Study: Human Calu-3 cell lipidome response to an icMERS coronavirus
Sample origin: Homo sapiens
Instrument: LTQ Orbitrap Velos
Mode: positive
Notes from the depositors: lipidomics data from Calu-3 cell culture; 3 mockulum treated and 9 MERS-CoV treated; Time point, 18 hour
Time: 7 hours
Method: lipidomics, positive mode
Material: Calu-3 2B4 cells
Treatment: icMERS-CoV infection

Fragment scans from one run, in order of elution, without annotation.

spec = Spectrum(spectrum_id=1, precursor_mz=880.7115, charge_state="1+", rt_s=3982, mz_values=[183.9978, 697.7890, 739.7574, 819.8277, 820.7295, 821.7073, 822.7348, 862.0225, 862.9868], intensity_values=[62, 8, 45, 5, 67, 100, 4, 4, 8])

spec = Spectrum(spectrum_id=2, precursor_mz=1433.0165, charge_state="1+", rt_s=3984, mz_values=[575.5532, 813.3760, 824.6541, 849.8242, 853.4139, 857.6843, 858.6606, 859.7410, 871.6611, 878.8300, 885.6378, 1056.8008, 1127.0323, 1164.8756, 1192.2114, 1238.5436, 1288.8118, 1316.6853, 1323.7260, 1367.3903, 1372.4342, 1373.1931, 1390.0118, 1400.9939, 1403.5052, 1414.5878, 1415.4352, 1425.1477], intensity_values=[15, 14, 12, 40, 26, 34, 14, 17, 45, 19, 26, 14, 16, 12, 15, 13, 24, 14, 12, 19, 27, 68, 24, 14, 21, 50, 100, 23])

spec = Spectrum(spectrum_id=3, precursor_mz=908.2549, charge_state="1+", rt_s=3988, mz_values=[147.0655, 149.0448, 184.0731, 185.0769, 207.0323, 221.0842, 222.0849, 225.0427, 239.0948, 266.9987, 281.0508, 282.0516, 283.0480, 285.0101, 299.0610, 341.0174, 342.0183, 343.0156, 355.0694, 356.0702, 357.0674, 359.0284, 360.0294, 361.0249, 400.9841, 415.0373, 429.0882, 431.0861], intensity_values=[6, 16, 100, 12, 4, 24, 6, 11, 6, 4, 15, 5, 4, 7, 9, 18, 9, 11, 25, 10, 13, 14, 6, 7, 4, 4, 6, 7])

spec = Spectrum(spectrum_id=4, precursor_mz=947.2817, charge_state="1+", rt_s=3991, mz_values=[636.9283, 662.8818, 664.7212, 665.7112, 763.8135, 784.8961, 790.6099, 809.0474, 845.5434, 859.1883, 864.7078, 865.8507, 870.9235, 874.7968, 885.3430, 886.6011, 887.7761, 888.9808, 889.7979, 902.8203, 909.7883, 911.0120, 912.0366, 912.8185, 929.0002, 930.0468, 930.9876, 937.9362], intensity_values=[5, 9, 9, 6, 8, 6, 6, 6, 6, 8, 6, 37, 6, 7, 6, 24, 26, 35, 12, 7, 6, 15, 12, 13, 100, 82, 10, 7])

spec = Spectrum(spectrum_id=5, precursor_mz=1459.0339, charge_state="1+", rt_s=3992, mz_values=[575.6312, 589.7770, 601.7170, 839.3967, 849.3701, 853.6425, 857.2361, 858.4648, 859.4661, 867.4833, 871.5186, 875.5746, 876.7465, 879.6124, 881.6750, 883.6332, 884.7412, 885.6328, 897.5768, 899.5336, 1205.7250, 1347.2551, 1385.3696, 1399.3126, 1410.2844, 1427.8418, 1440.5231, 1442.1249], intensity_values=[18, 16, 14, 14, 10, 39, 40, 22, 12, 65, 99, 24, 16, 18, 15, 14, 18, 100, 36, 25, 15, 11, 10, 11, 12, 12, 19, 23])

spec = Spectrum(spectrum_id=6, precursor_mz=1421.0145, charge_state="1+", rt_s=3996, mz_values=[117.0374, 122.9413, 123.0581, 156.0099, 178.0618, 185.0651, 191.0238, 278.9369, 356.0354, 420.6741, 442.9824, 465.1301, 481.3737, 557.2949, 947.0757, 1013.3738, 1089.9626], intensity_values=[49, 58, 53, 78, 61, 54, 60, 65, 62, 62, 61, 80, 61, 59, 63, 56, 100])

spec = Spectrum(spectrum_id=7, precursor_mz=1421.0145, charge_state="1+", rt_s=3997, mz_values=[600.5109, 630.4711, 788.8077, 827.6389, 841.5740, 845.6399, 846.6455, 847.6857, 855.5292, 871.7449, 872.7690, 873.6755, 898.0608, 1037.2665, 1121.3644, 1235.2280, 1333.2117, 1346.9963, 1358.0428, 1360.3428, 1361.2407, 1375.2755, 1383.4808, 1386.4037, 1400.0364, 1402.5133, 1403.4034, 1404.3152], intensity_values=[10, 12, 10, 45, 9, 19, 28, 15, 36, 18, 11, 27, 11, 10, 9, 15, 16, 13, 18, 20, 16, 12, 13, 11, 10, 79, 100, 13])

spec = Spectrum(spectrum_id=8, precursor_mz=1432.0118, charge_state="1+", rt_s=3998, mz_values=[571.4377, 576.7083, 605.6112, 709.5750, 791.5306, 827.4117, 831.6385, 832.7465, 839.6753, 843.7869, 849.4790, 853.6224, 856.0159, 857.5319, 871.5165, 878.8561, 880.8729, 882.5176, 897.6350, 1070.7853, 1140.3931, 1202.3751, 1259.3145, 1370.5339, 1374.3323, 1387.9600, 1413.3215, 1414.3678], intensity_values=[15, 34, 26, 15, 13, 13, 19, 24, 26, 19, 20, 15, 20, 78, 24, 14, 19, 28, 16, 14, 13, 21, 16, 26, 16, 22, 33, 100])

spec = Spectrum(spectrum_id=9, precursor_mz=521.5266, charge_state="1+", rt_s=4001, mz_values=[447.5382, 467.5666], intensity_values=[20, 100])

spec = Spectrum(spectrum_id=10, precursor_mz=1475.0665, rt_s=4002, mz_values=[575.6534, 576.6509, 599.4839, 600.5989, 601.6185, 602.6770, 603.6843, 604.7030, 853.5555, 854.5387, 855.5671, 856.5333, 871.5394, 872.5323, 873.6498, 874.5764, 875.6820, 876.5935, 880.6597, 881.5646, 882.5723, 897.5204, 898.5923, 899.6079, 900.5450, 1192.8199, 1220.8228, 1457.0955], intensity_values=[14, 9, 13, 9, 6, 7, 12, 10, 52, 53, 11, 11, 89, 92, 35, 37, 23, 21, 12, 47, 52, 11, 18, 84, 100, 6, 6, 8])

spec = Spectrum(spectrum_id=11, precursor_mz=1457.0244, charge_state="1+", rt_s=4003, mz_values=[575.5488, 576.6167, 577.6415, 578.5888, 579.5376, 601.7132, 602.7297, 603.6334, 604.7028, 605.8595, 606.5998, 849.5663, 850.6810, 851.6428, 852.6190, 853.3691, 854.5649, 878.6116, 879.5608, 880.5818, 881.6382, 882.6299, 1174.7954, 1363.7968, 1396.2069, 1397.5782, 1438.3303, 1439.2750], intensity_values=[23, 29, 22, 22, 21, 64, 44, 84, 61, 37, 33, 18, 38, 72, 59, 56, 52, 65, 100, 80, 84, 38, 27, 17, 21, 24, 25, 55])

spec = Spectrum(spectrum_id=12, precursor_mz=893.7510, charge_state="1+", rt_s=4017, mz_values=[125.0023, 146.9816, 171.9627, 184.0037, 184.0730, 185.0768, 283.8690, 524.5787, 564.1093, 571.3014, 603.7800, 607.4728, 615.9542, 635.1747, 639.1523, 710.6081, 711.6375], intensity_values=[4, 9, 3, 4, 100, 10, 4, 5, 3, 3, 3, 4, 3, 4, 5, 5, 5])

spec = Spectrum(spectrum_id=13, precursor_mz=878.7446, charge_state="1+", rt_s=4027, mz_values=[579.5863, 603.6519, 819.7155, 861.5831], intensity_values=[71, 100, 57, 10])

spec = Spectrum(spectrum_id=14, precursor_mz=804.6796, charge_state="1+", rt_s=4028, mz_values=[183.9721, 605.5736, 619.5876, 663.6113, 786.7458], intensity_values=[100, 30, 4, 4, 6])

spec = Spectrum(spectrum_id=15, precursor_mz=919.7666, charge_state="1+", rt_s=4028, mz_values=[109.1014, 146.9815, 177.8844, 184.0730, 185.0764, 218.2355, 219.1019, 314.2746, 557.7234, 639.1414, 640.1493, 662.2441, 715.6547, 736.5396, 737.6432, 791.9760, 832.5840, 861.6378], intensity_values=[4, 22, 3, 100, 8, 3, 3, 4, 4, 31, 7, 3, 8, 6, 16, 3, 14, 9])

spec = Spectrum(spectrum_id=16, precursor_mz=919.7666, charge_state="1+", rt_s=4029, mz_values=[550.6531, 635.8051, 637.4618, 639.3506, 640.3257, 663.6771, 735.7639, 736.7438, 737.7208, 757.4615, 831.7734, 832.7886, 834.8826, 837.7795, 843.9463, 856.7899, 857.8771, 858.8506, 859.8089, 860.8397, 861.8647, 863.7794, 875.6371, 883.9260, 884.8991, 901.0421, 901.9219, 902.8663], intensity_values=[11, 13, 19, 69, 24, 10, 11, 23, 19, 10, 18, 30, 12, 18, 12, 13, 16, 10, 85, 65, 37, 11, 23, 34, 13, 45, 100, 29])

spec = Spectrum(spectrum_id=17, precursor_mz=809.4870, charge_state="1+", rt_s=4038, mz_values=[340.0443, 417.5046, 435.4965, 684.8705, 749.6685, 750.7002, 791.0545, 792.2897], intensity_values=[16, 50, 100, 4, 13, 7, 3, 16])

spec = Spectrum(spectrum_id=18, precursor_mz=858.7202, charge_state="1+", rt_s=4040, mz_values=[184.0731, 185.0767, 186.0774], intensity_values=[100, 19, 6])

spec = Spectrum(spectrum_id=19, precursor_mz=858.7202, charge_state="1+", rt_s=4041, mz_values=[184.0111, 184.9987, 717.7929, 840.9326], intensity_values=[32, 8, 100, 6])

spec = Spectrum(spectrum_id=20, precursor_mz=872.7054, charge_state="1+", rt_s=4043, mz_values=[183.9563, 615.6157, 687.6360, 812.8292, 813.6860, 853.9668, 854.8928, 855.6648], intensity_values=[100, 3, 21, 7, 9, 8, 22, 5])

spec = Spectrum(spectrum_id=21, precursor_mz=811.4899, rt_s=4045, mz_values=[184.1314, 340.0213, 341.0585, 342.0015, 417.4869, 418.5154, 419.5029, 435.5308, 437.5115, 627.7179, 751.6411, 752.6655, 767.8185, 792.8718, 793.7440, 794.5983], intensity_values=[4, 17, 9, 10, 43, 46, 39, 100, 84, 5, 23, 17, 4, 9, 17, 22])

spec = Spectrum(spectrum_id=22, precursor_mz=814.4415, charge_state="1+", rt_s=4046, mz_values=[184.0729, 207.9970, 339.2884, 367.3218, 395.3540, 423.3813, 451.4147, 476.3851, 814.4442], intensity_values=[100, 6, 36, 3, 5, 17, 5, 6, 80])

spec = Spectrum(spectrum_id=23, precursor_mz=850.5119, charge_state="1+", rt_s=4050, mz_values=[146.9817, 184.0731, 274.9699, 398.9944, 399.9950, 400.9964, 645.6158, 667.6008, 674.9469, 791.5926], intensity_values=[22, 100, 5, 5, 6, 16, 12, 9, 9, 23])

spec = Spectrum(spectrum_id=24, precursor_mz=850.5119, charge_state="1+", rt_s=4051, mz_values=[183.9790, 465.5675, 551.6425, 576.6660, 577.6450, 651.7137, 709.8127, 790.6190, 791.7278, 792.9457, 807.8533, 831.6932, 832.8005, 833.7971], intensity_values=[5, 3, 3, 7, 7, 6, 4, 3, 100, 4, 9, 4, 11, 5])

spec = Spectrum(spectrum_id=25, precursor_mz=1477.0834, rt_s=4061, mz_values=[599.5996, 601.5748, 602.5524, 603.6049, 855.6138, 856.4633, 857.5248, 858.6010, 872.5126, 873.4886, 874.5125, 875.5502, 876.5398, 877.5668, 878.6552, 881.6018, 882.6102, 884.5991, 899.5996, 900.5864, 901.6305, 902.6747], intensity_values=[3, 31, 34, 4, 6, 6, 5, 6, 3, 13, 17, 89, 100, 7, 8, 6, 6, 3, 10, 11, 7, 5])

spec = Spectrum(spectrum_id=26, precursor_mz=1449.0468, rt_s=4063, mz_values=[573.5146, 574.6703, 575.6660, 577.7046, 601.7307, 602.7330, 845.6281, 846.6826, 847.6299, 848.6846, 849.6359, 850.6377, 855.6339, 871.5674, 872.5192, 873.6183, 874.6416, 875.6600, 876.5366, 877.6758, 882.7612, 886.7550, 899.5896, 900.7716, 1349.3855, 1405.5283, 1430.5970, 1431.5613], intensity_values=[13, 9, 41, 12, 31, 11, 9, 15, 30, 21, 71, 11, 52, 9, 13, 100, 34, 86, 20, 13, 9, 8, 18, 9, 8, 9, 8, 37])

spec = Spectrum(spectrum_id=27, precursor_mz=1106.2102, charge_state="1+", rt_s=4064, mz_values=[296.3313, 297.3344, 552.6083, 553.6111, 554.6137, 555.6156], intensity_values=[5, 3, 54, 100, 51, 6])

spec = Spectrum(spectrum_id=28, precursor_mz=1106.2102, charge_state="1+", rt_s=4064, mz_values=[552.9886, 553.6593, 554.4349], intensity_values=[83, 100, 35])

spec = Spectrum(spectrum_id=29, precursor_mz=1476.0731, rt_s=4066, mz_values=[599.5306, 601.5604, 603.5549, 849.5734, 855.4451, 857.5027, 871.3324, 872.4873, 873.4733, 875.5083, 877.6129, 881.6023, 882.4985, 883.5319, 899.5992, 900.5396, 901.6198], intensity_values=[3, 36, 5, 3, 9, 5, 3, 4, 17, 100, 12, 8, 3, 4, 10, 4, 10])

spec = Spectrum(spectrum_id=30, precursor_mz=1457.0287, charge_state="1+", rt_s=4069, mz_values=[552.6898, 601.7085, 603.5947, 604.6997, 851.6083, 852.6993, 853.7207, 854.7175, 879.5330, 880.5868, 881.5403, 892.6842, 898.5802, 904.9165, 905.9038, 906.7754, 1134.4028, 1175.3843, 1203.6733, 1237.6630, 1263.7285, 1264.4873, 1370.3276, 1397.2574, 1398.0996, 1428.4452, 1439.2561, 1440.1902], intensity_values=[16, 14, 45, 12, 14, 22, 33, 30, 35, 11, 15, 11, 15, 20, 27, 100, 13, 12, 16, 14, 21, 33, 14, 14, 28, 12, 22, 79])
